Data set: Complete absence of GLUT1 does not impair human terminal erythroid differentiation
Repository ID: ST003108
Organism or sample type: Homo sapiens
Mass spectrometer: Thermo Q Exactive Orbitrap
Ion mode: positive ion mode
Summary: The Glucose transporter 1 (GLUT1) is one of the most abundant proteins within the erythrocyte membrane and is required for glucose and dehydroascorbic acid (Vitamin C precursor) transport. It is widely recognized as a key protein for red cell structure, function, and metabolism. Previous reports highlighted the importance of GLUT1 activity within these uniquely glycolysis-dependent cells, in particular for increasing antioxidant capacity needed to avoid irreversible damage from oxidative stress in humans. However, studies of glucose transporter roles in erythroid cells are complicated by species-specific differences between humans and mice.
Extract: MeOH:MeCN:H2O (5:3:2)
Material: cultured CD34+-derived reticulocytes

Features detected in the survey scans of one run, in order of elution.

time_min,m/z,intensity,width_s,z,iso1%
4.02,152.9724,6.2e4,4,-,-
4.02,163.9648,6.0e4,7,-,-
4.02,356.7662,5.3e4,4,-,-
4.03,81.9996,9.4e4,2,-,-
4.03,74.0330,8.1e4,6,-,-
4.03,118.9429,6.8e4,10,-,-
4.03,85.9462,9.3e4,16,-,-
4.04,110.9410,1.2e5,12,-,-
4.04,225.8891,1.2e5,8,-,-
4.04,128.9705,7.7e4,8,-,-
4.04,183.9618,7.0e4,3,-,-
4.04,121.9569,6.9e4,8,-,-
4.04,148.9532,5.5e4,9,-,-
4.04,158.9722,5.1e4,5,-,-
4.04,134.9283,3.9e4,6,-,-
4.04,355.0694,3.6e4,2,-,-
4.05,131.9618,2.0e5,14,-,-
4.05,87.5064,1.5e5,2,-,-
4.05,113.9408,1.5e5,4,-,-
4.05,83.5366,5.9e4,3,-,-
4.05,80.9962,4.6e4,3,-,-
4.05,226.8965,4.1e4,1,-,-
4.05,151.9374,1.9e5,22,-,-
4.05,251.9286,8.5e4,8,-,-
4.05,130.9330,6.8e4,9,-,-
4.05,66.4917,6.0e4,25,-,-
4.05,374.7317,4.7e4,3,-,-
4.05,255.9386,4.5e4,4,-,-
4.05,70.9587,4.4e4,10,-,-
4.05,348.0700,3.7e4,6,-,-
4.05,151.9405,3.4e4,8,-,-
4.07,135.9275,5.4e4,5,-,-
4.07,201.9908,5.0e4,3,-,-
4.07,86.5062,7.0e4,11,-,-
4.07,102.1282,4.7e4,10,-,-
4.08,142.9666,1.8e5,15,-,-
4.08,133.9747,1.3e5,14,-,-
4.08,161.4827,4.2e4,5,-,-
4.08,224.8815,5.3e4,10,-,-
4.08,132.0036,5.1e4,8,-,-
4.08,267.9009,4.4e4,7,-,-
4.08,116.9518,3.3e4,3,-,-
4.08,378.9801,3.3e4,3,-,-
4.09,173.9564,8.6e4,5,-,-
4.09,536.1649,5.4e4,8,-,-
4.09,95.0444,5.1e4,6,-,-
4.09,147.9450,4.2e4,8,-,-
4.09,118.9600,3.0e4,2,-,-
4.10,177.0644,8.2e4,11,-,-
4.10,116.9766,4.2e4,7,-,-
4.10,185.9840,3.8e4,8,-,-
4.10,183.9618,3.7e4,8,-,-
4.10,208.9436,4.8e4,28,-,-
4.11,190.9929,5.7e4,15,-,-
4.11,137.9228,3.7e4,8,-,-
4.11,166.9864,3.0e4,3,-,-
4.11,211.9404,5.9e4,10,-,-
4.11,236.9301,5.3e4,4,-,-
4.11,149.9665,4.5e4,20,-,-
4.11,234.9330,3.8e4,10,-,-
4.12,87.5063,1.0e5,6,-,-
4.12,111.0237,1.0e5,4,-,-
4.12,311.4530,8.0e4,11,-,-
4.12,215.4596,6.2e4,10,-,-
4.12,136.4625,5.7e4,5,-,-
4.12,159.9618,4.8e4,20,-,-
4.12,130.0863,2.5e4,3,-,-
4.12,76.9338,2.1e4,3,-,-
4.12,101.0121,7.3e4,10,-,-
4.13,143.9746,2.8e4,3,-,-
4.13,92.0067,8.1e4,2,-,-
4.13,204.0866,5.8e4,11,-,-
4.13,358.4668,3.9e4,5,-,-
4.13,413.2658,3.2e4,8,-,-
4.14,79.0002,2.7e5,3,-,-
4.14,114.9718,2.4e5,11,-,-
4.14,345.8934,8.9e4,11,-,-
4.14,145.9297,6.3e4,22,-,-
4.14,662.0065,3.5e4,5,-,-
4.14,184.9608,3.5e4,16,-,-
4.14,226.9543,3.3e4,10,-,-
4.14,191.9345,3.1e4,10,-,-
4.15,301.4739,1.3e5,11,-,-
4.15,348.9466,7.2e4,11,-,-
4.15,69.9945,2.3e5,4,-,-
4.15,328.4334,8.7e4,13,-,-
4.15,108.9142,2.8e4,13,-,-
4.15,127.4721,2.6e4,9,-,-
4.15,184.9889,2.4e4,2,-,-
4.16,300.8970,1.9e4,5,-,-
4.16,140.0818,2.6e5,1,-,-
4.16,234.9471,3.0e4,25,-,-
4.16,80.9962,2.5e4,4,-,-
4.16,129.0911,1.8e4,2,-,-
4.16,186.0760,1.6e4,5,-,-
4.17,337.4387,3.9e4,15,-,-
4.17,351.4362,3.6e4,7,-,-
4.17,97.9919,3.3e4,2,-,-
4.17,203.9518,3.0e4,5,-,-
4.17,132.5313,2.3e4,3,-,-
